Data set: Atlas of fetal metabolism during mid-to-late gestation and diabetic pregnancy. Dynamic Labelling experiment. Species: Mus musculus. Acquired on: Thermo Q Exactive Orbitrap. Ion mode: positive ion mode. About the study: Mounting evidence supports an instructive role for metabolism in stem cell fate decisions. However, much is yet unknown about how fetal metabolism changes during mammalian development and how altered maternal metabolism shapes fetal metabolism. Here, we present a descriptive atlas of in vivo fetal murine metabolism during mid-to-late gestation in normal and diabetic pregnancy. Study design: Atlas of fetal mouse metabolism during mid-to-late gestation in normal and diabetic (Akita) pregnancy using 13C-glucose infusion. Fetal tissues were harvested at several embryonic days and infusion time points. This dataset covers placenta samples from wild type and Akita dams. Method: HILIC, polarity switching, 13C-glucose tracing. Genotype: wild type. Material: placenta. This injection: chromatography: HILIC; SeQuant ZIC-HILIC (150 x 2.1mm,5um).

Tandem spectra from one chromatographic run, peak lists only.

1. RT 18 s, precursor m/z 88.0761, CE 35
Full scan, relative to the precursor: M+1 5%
strong (>30%): 88.076
medium (5-30%): 70.066

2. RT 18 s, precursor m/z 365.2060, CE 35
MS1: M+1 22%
strong (>30%): 193.133
medium (5-30%): 165.139 239.139

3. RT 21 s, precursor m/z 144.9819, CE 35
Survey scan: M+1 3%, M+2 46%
strong (>30%): 121.966 144.982
medium (5-30%): 62.930
weak (<5%): 58.067 81.074

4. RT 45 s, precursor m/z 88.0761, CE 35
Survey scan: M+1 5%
strong (>30%): 88.076
medium (5-30%): 70.066
weak (<5%): 51.916

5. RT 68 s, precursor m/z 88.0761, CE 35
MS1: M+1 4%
strong (>30%): 88.076
medium (5-30%): 70.066

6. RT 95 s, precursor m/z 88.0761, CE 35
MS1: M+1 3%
strong (>30%): 88.076
medium (5-30%): 70.066

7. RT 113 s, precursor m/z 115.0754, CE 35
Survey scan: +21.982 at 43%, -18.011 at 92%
strong (>30%): 51.490 65.861 70.066 88.076 89.663 89.787

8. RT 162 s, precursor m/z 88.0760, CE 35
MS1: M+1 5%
strong (>30%): 72.081
weak (<5%): 70.066

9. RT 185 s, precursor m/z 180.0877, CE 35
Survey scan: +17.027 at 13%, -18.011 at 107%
strong (>30%): 180.089
medium (5-30%): 61.078 65.970 101.104 141.913

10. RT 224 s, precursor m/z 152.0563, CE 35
strong (>30%): 126.091
medium (5-30%): 60.248 62.626

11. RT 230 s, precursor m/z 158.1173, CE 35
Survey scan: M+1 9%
strong (>30%): 158.117
weak (<5%): 158.090 158.145

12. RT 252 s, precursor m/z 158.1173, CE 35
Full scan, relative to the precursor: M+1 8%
strong (>30%): 158.117
weak (<5%): 158.091 158.144

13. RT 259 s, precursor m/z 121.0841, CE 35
strong (>30%): 55.763 55.907 66.787 81.070 100.203 109.033

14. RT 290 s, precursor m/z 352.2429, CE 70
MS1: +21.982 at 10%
strong (>30%): 118.086
medium (5-30%): 58.066
weak (<5%): 59.074

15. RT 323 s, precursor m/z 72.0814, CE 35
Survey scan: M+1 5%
strong (>30%): 72.081
medium (5-30%): 57.058
weak (<5%): 56.050

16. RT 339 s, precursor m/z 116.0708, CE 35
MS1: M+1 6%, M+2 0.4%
strong (>30%): 70.066 116.071

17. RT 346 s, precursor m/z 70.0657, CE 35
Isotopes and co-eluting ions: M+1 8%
strong (>30%): 70.066
weak (<5%): 68.050

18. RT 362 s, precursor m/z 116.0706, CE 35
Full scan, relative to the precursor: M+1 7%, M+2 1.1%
strong (>30%): 70.066
medium (5-30%): 116.071

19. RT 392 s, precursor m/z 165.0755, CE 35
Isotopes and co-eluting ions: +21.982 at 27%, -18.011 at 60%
strong (>30%): 74.024 120.081
medium (5-30%): 74.663 81.617 98.658 100.497 110.340 138.092

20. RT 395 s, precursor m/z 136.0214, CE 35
strong (>30%): 69.034 82.020 96.045 105.022 120.992

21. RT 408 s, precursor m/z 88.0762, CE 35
strong (>30%): 72.081
medium (5-30%): 70.066

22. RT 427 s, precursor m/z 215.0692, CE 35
strong (>30%): 90.055
medium (5-30%): 126.022

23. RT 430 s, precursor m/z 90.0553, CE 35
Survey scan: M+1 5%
strong (>30%): 90.055
medium (5-30%): 72.081
weak (<5%): 56.240 62.587 85.802

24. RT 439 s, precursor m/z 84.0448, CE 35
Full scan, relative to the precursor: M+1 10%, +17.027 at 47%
strong (>30%): 84.045
medium (5-30%): 56.050
weak (<5%): 82.066

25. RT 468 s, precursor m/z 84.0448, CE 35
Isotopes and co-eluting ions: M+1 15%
strong (>30%): 84.045
weak (<5%): 56.050 80.050

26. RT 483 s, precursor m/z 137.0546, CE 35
strong (>30%): 61.945 69.034 76.031 96.045

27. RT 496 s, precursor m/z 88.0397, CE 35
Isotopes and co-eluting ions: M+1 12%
strong (>30%): 72.081
medium (5-30%): 70.066

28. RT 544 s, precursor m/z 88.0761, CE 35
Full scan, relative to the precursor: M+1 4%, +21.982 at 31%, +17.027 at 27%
strong (>30%): 72.081

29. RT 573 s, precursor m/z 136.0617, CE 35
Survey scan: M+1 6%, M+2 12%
strong (>30%): 136.062
weak (<5%): 119.035

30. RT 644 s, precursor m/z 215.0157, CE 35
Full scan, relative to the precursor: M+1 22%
strong (>30%): 215.016
medium (5-30%): 74.097 84.081 91.095 141.091 144.015

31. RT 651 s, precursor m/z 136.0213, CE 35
strong (>30%): 70.016 75.045 98.010

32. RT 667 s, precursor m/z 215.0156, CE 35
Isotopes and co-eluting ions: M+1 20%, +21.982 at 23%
strong (>30%): 66.059 90.091 144.957

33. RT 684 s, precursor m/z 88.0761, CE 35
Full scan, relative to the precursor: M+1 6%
strong (>30%): 88.076
medium (5-30%): 70.066

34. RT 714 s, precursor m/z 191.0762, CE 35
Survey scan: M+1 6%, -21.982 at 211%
strong (>30%): 191.077
medium (5-30%): 84.081 130.086
weak (<5%): 147.113

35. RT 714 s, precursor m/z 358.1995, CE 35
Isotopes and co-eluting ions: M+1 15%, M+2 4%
strong (>30%): 212.095

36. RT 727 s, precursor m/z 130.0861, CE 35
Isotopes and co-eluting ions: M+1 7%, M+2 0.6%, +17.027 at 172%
strong (>30%): 84.081 130.086

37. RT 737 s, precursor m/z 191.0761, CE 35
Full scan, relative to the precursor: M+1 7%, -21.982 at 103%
strong (>30%): 191.077
medium (5-30%): 64.198 84.081 91.235 93.527
weak (<5%): 51.572 52.682 54.411 56.466 56.690

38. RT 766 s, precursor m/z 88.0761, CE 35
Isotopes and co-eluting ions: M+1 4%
strong (>30%): 88.076
medium (5-30%): 70.066
weak (<5%): 54.059 54.065

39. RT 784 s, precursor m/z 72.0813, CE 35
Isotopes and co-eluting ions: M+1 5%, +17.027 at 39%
strong (>30%): 72.081
weak (<5%): 72.045

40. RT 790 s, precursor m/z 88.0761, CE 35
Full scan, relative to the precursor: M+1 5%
strong (>30%): 88.076
medium (5-30%): 70.066

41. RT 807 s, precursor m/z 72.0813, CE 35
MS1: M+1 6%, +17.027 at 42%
strong (>30%): 72.081

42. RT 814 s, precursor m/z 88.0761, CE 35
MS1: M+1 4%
strong (>30%): 88.076
medium (5-30%): 70.066
weak (<5%): 75.875

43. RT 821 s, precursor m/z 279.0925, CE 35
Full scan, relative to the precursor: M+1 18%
strong (>30%): 219.057 279.093
medium (5-30%): 149.024
weak (<5%): 76.932 215.220

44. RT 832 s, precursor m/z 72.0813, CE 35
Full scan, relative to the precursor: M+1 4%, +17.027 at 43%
strong (>30%): 72.081
weak (<5%): 72.045

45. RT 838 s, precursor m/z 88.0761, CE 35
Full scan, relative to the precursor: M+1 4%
strong (>30%): 88.076
medium (5-30%): 70.066

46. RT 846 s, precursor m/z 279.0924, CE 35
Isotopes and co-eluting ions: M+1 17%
strong (>30%): 279.093
medium (5-30%): 149.024 219.057
weak (<5%): 190.890

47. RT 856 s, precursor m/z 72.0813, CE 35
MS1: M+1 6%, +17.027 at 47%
strong (>30%): 72.081

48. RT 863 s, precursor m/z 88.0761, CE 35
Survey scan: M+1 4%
strong (>30%): 88.076
medium (5-30%): 70.066

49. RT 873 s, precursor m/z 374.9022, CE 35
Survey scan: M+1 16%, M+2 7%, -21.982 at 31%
strong (>30%): 91.233 146.786 193.571 218.031

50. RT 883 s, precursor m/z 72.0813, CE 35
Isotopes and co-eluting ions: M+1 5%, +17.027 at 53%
strong (>30%): 72.081

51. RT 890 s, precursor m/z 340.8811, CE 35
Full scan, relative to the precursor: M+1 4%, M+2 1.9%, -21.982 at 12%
strong (>30%): 128.954

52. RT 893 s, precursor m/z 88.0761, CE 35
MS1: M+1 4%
strong (>30%): 88.076
medium (5-30%): 70.066

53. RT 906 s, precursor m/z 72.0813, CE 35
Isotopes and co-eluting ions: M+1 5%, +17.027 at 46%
strong (>30%): 72.081

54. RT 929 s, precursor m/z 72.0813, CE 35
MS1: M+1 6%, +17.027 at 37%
strong (>30%): 72.081
weak (<5%): 72.045

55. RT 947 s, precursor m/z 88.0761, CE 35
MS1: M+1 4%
strong (>30%): 88.076
medium (5-30%): 70.066
weak (<5%): 53.068 60.073

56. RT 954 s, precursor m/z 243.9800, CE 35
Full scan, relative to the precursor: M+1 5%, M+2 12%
strong (>30%): 50.191 57.615 62.303 76.897 166.734

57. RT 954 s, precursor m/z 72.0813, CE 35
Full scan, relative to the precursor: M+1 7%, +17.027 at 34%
strong (>30%): 72.081

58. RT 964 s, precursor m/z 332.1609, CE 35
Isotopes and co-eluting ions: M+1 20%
strong (>30%): 52.089 52.877 74.429 106.220 118.404 212.509 227.275 244.133 307.097

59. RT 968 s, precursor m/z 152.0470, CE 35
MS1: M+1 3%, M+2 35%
strong (>30%): 152.047
medium (5-30%): 58.066 59.074 109.871
weak (<5%): 50.057

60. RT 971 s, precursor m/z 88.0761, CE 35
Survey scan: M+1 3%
strong (>30%): 88.076
medium (5-30%): 70.066
weak (<5%): 78.393
